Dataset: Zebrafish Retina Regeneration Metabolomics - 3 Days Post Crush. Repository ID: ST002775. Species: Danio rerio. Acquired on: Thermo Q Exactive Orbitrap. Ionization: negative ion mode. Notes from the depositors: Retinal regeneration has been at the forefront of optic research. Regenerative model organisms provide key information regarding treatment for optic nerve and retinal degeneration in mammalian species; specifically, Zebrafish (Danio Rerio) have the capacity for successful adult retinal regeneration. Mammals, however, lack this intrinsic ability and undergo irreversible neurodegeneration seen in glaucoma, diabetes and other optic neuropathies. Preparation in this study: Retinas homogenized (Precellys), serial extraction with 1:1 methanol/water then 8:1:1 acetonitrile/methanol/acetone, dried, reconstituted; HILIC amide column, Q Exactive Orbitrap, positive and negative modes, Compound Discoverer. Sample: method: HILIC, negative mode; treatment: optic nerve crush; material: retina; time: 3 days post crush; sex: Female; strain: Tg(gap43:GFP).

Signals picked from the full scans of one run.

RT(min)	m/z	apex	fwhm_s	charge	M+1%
12.80	164.895	4.6e4	21	-	-
12.80	206.155	3.9e4	12	-	-
12.80	308.905	3.7e4	9	-	-
12.82	190.859	5.5e4	34	-	-
12.82	461.016	4.4e4	12	-	-
12.82	105.045	4.2e4	38	-	-
12.82	498.971	4.1e4	8	-	-
12.82	217.003	2.8e4	9	-	-
12.83	202.957	5.4e4	82	-	-
12.83	163.949	4.6e4	30	-	-
12.83	247.171	4.4e4	5	-	-
12.83	162.019	4.1e4	16	-	-
12.83	187.061	4.1e4	16	-	-
12.83	113.035	4.1e4	23	-	-
12.83	339.797	3.8e4	10	-	-
12.83	220.147	3.3e4	10	-	-
12.85	234.929	5.0e4	15	-	-
12.85	207.114	4.1e4	8	-	-
12.85	126.019	3.8e4	8	-	-
12.85	143.034	3.8e4	15	-	-
12.85	203.032	3.6e4	18	-	-
12.87	134.035	5.5e4	52	-	-
12.87	264.161	5.2e4	27	-	-
12.87	239.068	4.6e4	15	-	-
12.87	177.040	4.0e4	7	-	-
12.87	108.019	3.3e4	10	-	-
12.87	146.053	3.0e4	6	-	-
12.89	243.010	2.1e5	86	-	-
12.89	97.971	1.8e5	84	-	-
12.89	147.029	9.7e4	7	-	-
12.89	158.959	5.6e4	14	-	-
12.89	110.975	4.8e4	30	-	-
12.89	265.938	4.0e4	8	-	-
12.89	172.106	3.7e4	8	-	-
12.89	153.030	3.2e4	6	-	-
12.90	183.992	1.1e5	85	-	-
12.90	112.003	4.7e4	60	-	-
12.92	116.941	7.2e4	10	-	-
12.92	297.154	5.9e4	112	-	-
12.92	117.003	3.6e4	6	-	-
12.94	170.082	4.5e4	27	-	-
12.94	251.149	4.2e4	9	-	-
12.96	173.045	5.1e4	42	-	-
12.96	116.947	4.4e4	37	-	-
12.96	228.205	4.3e4	14	-	-
12.96	258.845	3.6e4	16	-	-
12.96	236.871	3.6e4	23	-	-
12.99	147.029	9.5e4	21	-	-
13.01	196.869	4.0e4	10	-	-
13.03	216.880	5.5e4	88	-	-
13.03	134.865	3.7e4	13	-	-
13.03	352.225	3.2e4	7	-	-
13.04	110.024	3.6e4	32	-	-
13.04	339.762	3.4e4	9	-	-
13.04	177.040	3.3e4	7	-	-
13.04	179.071	2.9e4	6	-	-
13.06	136.015	4.9e4	101	-	-
13.06	131.989	4.8e4	49	-	-
13.06	134.080	4.3e4	52	-	-
13.08	113.925	4.5e4	9	-	-
13.10	117.932	1.1e5	5	-	-
13.11	194.111	3.8e4	9	-	-
13.11	220.147	3.4e4	8	-	-
13.13	174.954	6.0e4	6	-	-
13.13	184.937	4.5e4	22	-	-
13.13	149.060	3.9e4	22	-	-
13.13	168.890	3.5e4	24	-	-
13.15	273.892	3.6e4	12	-	-
13.15	191.092	3.4e4	13	-	-
13.15	87.019	3.0e4	14	-	-
13.17	131.956	3.4e4	9	-	-
13.20	103.003	4.8e4	13	-	-
13.20	90.009	4.1e4	6	-	-
13.20	134.035	4.1e4	20	-	-
13.20	205.160	3.7e4	12	-	-
13.20	183.102	3.7e4	16	-	-
13.20	116.024	3.0e4	9	-	-
13.22	202.906	1.1e5	22	-	-
13.22	204.924	4.7e4	93	-	-
13.22	148.023	4.2e4	36	-	-
13.22	239.068	4.0e4	7	-	-
13.22	125.035	4.0e4	27	-	-
13.22	210.842	3.4e4	16	-	-
13.24	172.830	4.4e4	18	-	-
13.24	96.969	4.1e4	17	-	-
13.24	215.877	3.5e4	17	-	-
13.24	97.977	3.2e4	10	-	-
13.25	97.930	4.1e4	49	-	-
13.25	411.113	3.6e4	4	-	-
13.25	139.998	2.8e4	7	-	-
13.27	110.035	4.9e4	29	-	-
13.27	234.820	3.2e4	7	-	-
13.29	158.943	1.4e5	10	-	-
13.29	116.941	7.7e4	49	-	-
13.29	174.954	5.4e4	8	-	-
13.29	158.956	4.5e4	10	-	-
13.29	202.957	4.0e4	6	-	-
13.31	429.052	3.6e4	10	-	-
13.31	119.993	3.6e4	7	-	-
13.32	172.025	9.9e4	125	-	-
13.32	161.943	7.0e4	27	-	-
13.32	158.959	5.6e4	8	-	-
13.32	163.949	4.7e4	13	-	-
13.32	131.956	4.1e4	13	-	-
13.32	342.799	3.0e4	10	-	-
13.34	174.954	5.2e4	7	-	-
13.34	242.873	4.6e4	57	-	-
13.36	112.039	3.5e4	30	-	-
13.36	130.095	3.5e4	25	-	-
13.39	116.934	5.6e4	18	-	-
13.39	138.030	4.4e4	17	-	-
13.39	158.925	3.9e4	18	-	-
13.41	158.947	7.1e4	59	-	-
13.41	138.875	5.8e4	30	-	-
13.41	228.205	4.1e4	15	-	-
13.41	411.113	3.9e4	6	-	-
13.41	148.095	3.6e4	23	-	-
13.43	197.154	4.4e4	62	-	-
13.43	133.016	4.0e4	12	-	-
13.43	191.092	3.4e4	8	-	-
13.45	174.954	5.2e4	5	-	-
13.45	203.904	4.7e4	119	-	-
13.46	147.029	1.1e5	46	-	-
13.46	146.053	3.9e4	10	-	-
13.46	170.090	3.6e4	14	-	-
13.48	124.003	4.8e4	61	-	-
13.50	199.097	5.6e4	148	-	-
13.50	342.799	3.7e4	6	-	-
13.52	202.906	1.2e5	34	-	-
13.52	215.017	4.3e4	16	-	-
13.52	141.936	4.3e4	30	-	-
13.53	183.102	4.5e4	15	-	-
13.53	129.030	4.0e4	18	-	-
13.53	206.155	3.9e4	9	-	-
13.53	130.040	3.8e4	13	-	-
13.55	121.040	6.0e4	22	-	-
13.55	161.935	5.3e4	15	-	-
13.55	236.871	4.2e4	29	-	-
13.55	149.060	4.2e4	4	-	-
13.55	429.052	3.9e4	30	-	-
13.55	143.964	3.8e4	39	-	-
13.55	103.003	3.5e4	24	-	-
13.55	299.858	3.3e4	7	-	-
13.57	190.859	4.8e4	15	-	-
13.57	152.043	4.2e4	20	-	-
13.59	161.943	7.0e4	16	-	-
13.59	187.061	4.5e4	38	-	-
13.59	134.035	4.1e4	5	-	-
13.59	168.890	3.8e4	9	-	-
13.60	116.935	5.6e4	20	-	-
13.60	264.950	4.3e4	15	-	-
13.60	116.006	3.6e4	8	-	-
13.62	163.911	4.8e4	17	-	-
13.62	136.016	4.8e4	20	-	-
13.62	97.977	3.8e4	18	-	-
13.64	210.842	4.6e4	15	-	-
13.64	187.134	4.2e4	37	-	-
13.64	215.877	4.1e4	39	-	-
13.64	90.027	4.1e4	15	-	-
13.64	125.035	4.0e4	22	-	-
13.64	119.993	3.9e4	9	-	-
13.65	395.276	6.2e4	73	-	-
13.65	185.932	4.4e4	13	-	-
13.65	498.971	4.2e4	64	-	-
13.65	139.998	3.9e4	6	-	-
13.65	264.161	3.6e4	7	-	-
13.65	207.946	3.5e4	10	-	-
13.65	162.019	2.7e4	8	-	-
13.67	174.954	4.0e4	13	-	-
13.69	204.904	5.1e4	9	-	-
13.69	130.095	4.0e4	20	-	-
13.69	119.024	3.8e4	14	-	-
13.71	299.858	4.8e4	7	-	-
13.71	226.109	4.0e4	28	-	-
13.71	116.947	3.6e4	8	-	-
13.72	136.015	5.1e4	89	-	-
13.72	174.954	5.0e4	16	-	-
13.72	172.830	4.4e4	17	-	-
13.72	172.106	4.0e4	9	-	-
13.72	108.019	3.5e4	9	-	-
13.72	247.171	3.4e4	5	-	-
13.72	260.863	3.0e4	16	-	-
13.74	137.986	4.1e4	74	-	-
13.76	161.935	3.9e4	6	-	-
13.76	207.114	3.8e4	8	-	-
13.78	530.467	4.3e4	36	-	-
13.81	123.055	4.9e4	104	-	-
13.81	185.932	4.5e4	18	-	-
13.81	261.862	2.9e4	6	-	-
13.83	141.055	5.2e4	25	-	-
13.83	122.024	4.8e4	82	-	-
13.83	158.959	4.2e4	15	-	-
13.83	149.060	3.5e4	28	-	-
13.85	158.944	8.0e4	6	-	-
13.85	164.839	7.5e4	28	-	-
13.85	183.102	4.5e4	29	-	-
13.85	87.019	4.3e4	10	-	-
13.85	168.836	4.3e4	45	-	-
13.85	158.948	4.0e4	12	-	-
13.85	220.147	3.6e4	57	-	-
13.85	80.011	3.4e4	18	-	-
13.86	161.943	7.6e4	8	-	-
13.86	130.928	4.0e4	26	-	-
13.86	170.090	3.9e4	18	-	-
13.86	258.845	3.4e4	8	-	-
13.86	330.166	2.9e4	8	-	-
13.88	152.043	5.1e4	64	-	-
13.88	134.080	5.0e4	22	-	-
13.88	116.937	4.6e4	15	-	-
13.88	184.937	4.2e4	24	-	-
13.88	113.035	3.8e4	21	-	-
13.88	257.975	3.8e4	12	-	-
13.88	239.068	3.5e4	7	-	-
13.88	103.003	3.3e4	6	-	-
13.90	112.003	5.5e4	65	-	-
13.90	191.007	4.2e4	9	-	-
13.90	172.939	3.5e4	23	-	-
13.92	148.023	4.1e4	60	-	-
13.93	161.045	3.3e4	7	-	-
13.95	207.946	3.9e4	13	-	-
13.95	97.977	3.9e4	16	-	-
13.95	129.030	3.4e4	8	-	-
13.95	215.017	2.9e4	6	-	-
13.97	148.095	4.3e4	17	-	-
13.97	226.109	3.3e4	9	-	-
13.99	336.797	4.0e4	32	-	-
13.99	265.938	3.7e4	7	-	-
13.99	124.051	3.4e4	6	-	-
14.00	180.041	4.4e4	9	-	-
14.00	117.926	4.4e4	8	-	-
14.00	147.004	4.2e4	18	-	-
14.00	97.930	4.2e4	37	-	-
14.00	116.006	4.1e4	9	-	-
14.00	375.180	4.1e4	8	-	-
14.00	110.035	3.2e4	7	-	-
14.02	394.282	4.4e4	47	-	-
14.02	496.974	3.8e4	9	-	-
14.02	204.904	3.2e4	9	-	-
14.04	103.003	4.0e4	7	-	-
14.04	139.998	3.8e4	9	-	-
14.06	116.940	5.4e4	21	-	-
14.06	158.959	4.4e4	15	-	-
14.06	110.975	4.3e4	36	-	-
14.09	174.954	5.2e4	21	-	-
14.09	177.913	4.6e4	16	-	-
14.09	293.892	3.8e4	9	-	-
14.09	160.954	3.7e4	35	-	-
14.11	202.906	1.0e5	26	-	-
14.11	134.917	4.5e4	63	-	-
14.11	208.845	4.1e4	12	-	-
14.11	337.237	3.8e4	15	-	-
14.11	170.090	3.8e4	13	-	-
14.11	353.217	3.8e4	9	-	-
14.11	155.873	3.1e4	19	-	-
14.13	125.035	4.7e4	12	-	-
14.13	177.884	3.9e4	35	-	-
14.14	191.007	3.8e4	9	-	-
14.14	130.095	3.7e4	12	-	-
14.16	105.045	4.4e4	9	-	-
14.16	201.113	4.2e4	29	-	-
14.16	110.024	3.5e4	32	-	-
14.18	124.003	4.2e4	21	-	-
14.18	96.969	4.2e4	32	-	-
14.20	339.797	3.7e4	29	-	-
14.20	195.087	3.4e4	17	-	-
14.21	166.993	4.8e4	160	-	-
14.21	187.134	4.4e4	28	-	-
14.21	213.150	4.1e4	34	-	-
14.21	130.058	4.0e4	16	-	-
14.21	199.926	4.0e4	5	-	-
14.21	107.035	3.5e4	5	-	-
14.21	153.030	3.2e4	10	-	-
14.23	143.034	4.8e4	23	-	-
14.23	146.053	4.8e4	15	-	-
14.23	119.024	3.9e4	25	-	-
14.23	239.068	3.7e4	12	-	-
14.23	330.166	3.5e4	15	-	-
14.23	168.890	3.2e4	6	-	-
14.25	133.016	4.2e4	8	-	-
14.25	172.830	4.1e4	26	-	-
14.25	132.991	4.1e4	10	-	-
14.25	392.906	3.6e4	10	-	-
14.25	299.858	3.4e4	7	-	-
14.27	141.055	3.4e4	9	-	-
14.27	177.913	3.0e4	7	-	-
14.28	164.839	7.0e4	18	-	-
14.28	116.941	5.6e4	16	-	-
14.28	104.024	4.1e4	60	-	-
14.28	177.040	4.0e4	6	-	-
14.28	204.904	3.7e4	9	-	-
14.28	158.893	3.6e4	9	-	-
14.28	215.017	3.3e4	16	-	-
14.28	434.862	3.2e4	12	-	-
14.32	130.928	4.7e4	21	-	-
14.32	112.039	3.7e4	20	-	-
14.32	103.003	3.2e4	13	-	-
14.34	215.877	4.4e4	7	-	-
14.34	141.030	4.1e4	36	-	-
14.35	186.158	3.4e4	18	-	-
14.39	125.035	4.9e4	32	-	-
14.39	90.009	3.8e4	27	-	-
14.39	208.845	3.7e4	29	-	-
14.41	158.945	6.9e4	53	-	-
14.41	185.932	3.8e4	5	-	-
14.41	183.102	3.7e4	8	-	-
14.41	126.019	3.5e4	14	-	-
14.42	176.082	5.2e4	98	-	-
14.42	429.052	3.6e4	18	-	-
14.42	235.864	3.5e4	13	-	-
14.44	164.839	7.4e4	17	-	-
14.44	141.055	4.1e4	9	-	-
14.46	293.892	4.5e4	18	-	-
14.46	264.161	4.3e4	38	-	-
14.46	167.065	3.8e4	19	-	-
14.47	294.832	5.3e4	9	-	-
14.47	110.035	5.1e4	31	-	-
14.47	155.873	5.1e4	15	-	-
14.47	172.939	4.1e4	15	-	-
14.47	187.061	4.1e4	21	-	-
14.47	110.975	4.0e4	31	-	-
14.47	392.906	4.0e4	26	-	-
14.47	105.045	3.8e4	9	-	-
14.47	234.820	3.8e4	7	-	-
14.47	175.087	3.6e4	10	-	-
14.47	80.011	3.4e4	30	-	-
14.47	139.998	3.3e4	25	-	-
14.49	197.154	4.5e4	24	-	-
14.49	194.111	3.9e4	35	-	-
14.49	160.954	3.2e4	9	-	-
14.51	337.237	5.3e4	12	-	-
14.51	172.106	4.2e4	27	-	-
14.51	203.904	4.0e4	7	-	-
14.51	162.019	4.0e4	31	-	-
14.51	172.830	4.0e4	17	-	-
14.51	163.949	3.7e4	37	-	-
14.51	97.977	3.6e4	21	-	-
14.53	286.884	4.3e4	16	-	-
14.53	261.862	3.6e4	9	-	-
14.54	117.932	9.5e4	16	-	-
14.54	530.467	4.1e4	10	-	-
14.54	176.127	4.0e4	18	-	-
14.54	190.859	3.8e4	9	-	-
14.54	237.861	3.7e4	15	-	-
14.54	258.845	3.3e4	6	-	-
14.54	177.884	3.3e4	31	-	-
14.58	124.003	3.9e4	26	-	-
14.60	88.003	4.7e4	38	-	-
14.60	90.009	3.8e4	18	-	-
14.60	192.077	3.7e4	10	-	-
14.60	251.149	3.6e4	27	-	-
14.61	131.956	4.7e4	86	-	-
14.61	113.054	4.3e4	8	-	-
14.61	342.799	3.2e4	10	-	-
14.63	107.035	4.0e4	10	-	-
14.65	158.956	4.8e4	7	-	-
14.65	112.039	4.8e4	23	-	-
14.65	184.937	4.0e4	26	-	-
14.65	105.045	3.9e4	14	-	-
14.65	215.129	3.2e4	25	-	-
14.70	174.954	5.9e4	30	-	-
14.70	103.003	4.0e4	12	-	-
14.72	137.986	4.4e4	12	-	-
14.74	116.006	3.5e4	9	-	-
14.74	141.936	3.3e4	12	-	-
14.74	257.820	3.0e4	7	-	-
14.75	168.890	3.5e4	18	-	-
14.75	113.925	3.2e4	10	-	-
14.75	268.802	2.7e4	9	-	-
14.77	239.067	4.0e4	4	-	-
14.77	227.093	3.0e4	13	-	-
14.79	199.926	3.7e4	8	-	-
14.79	185.932	3.6e4	8	-	-
14.79	180.041	3.3e4	16	-	-
14.81	228.205	4.0e4	6	-	-
14.82	164.839	7.0e4	7	-	-
14.82	429.052	4.1e4	8	-	-
14.82	170.023	3.9e4	22	-	-
14.86	172.939	5.0e4	17	-	-
14.86	258.845	3.8e4	13	-	-
14.86	148.023	3.4e4	20	-	-
14.88	202.906	8.3e4	6	-	-
14.88	174.954	3.8e4	5	-	-
14.88	130.928	3.6e4	22	-	-
14.89	134.035	4.3e4	16	-	-
14.89	160.954	3.3e4	15	-	-
14.95	197.154	3.3e4	5	-	-
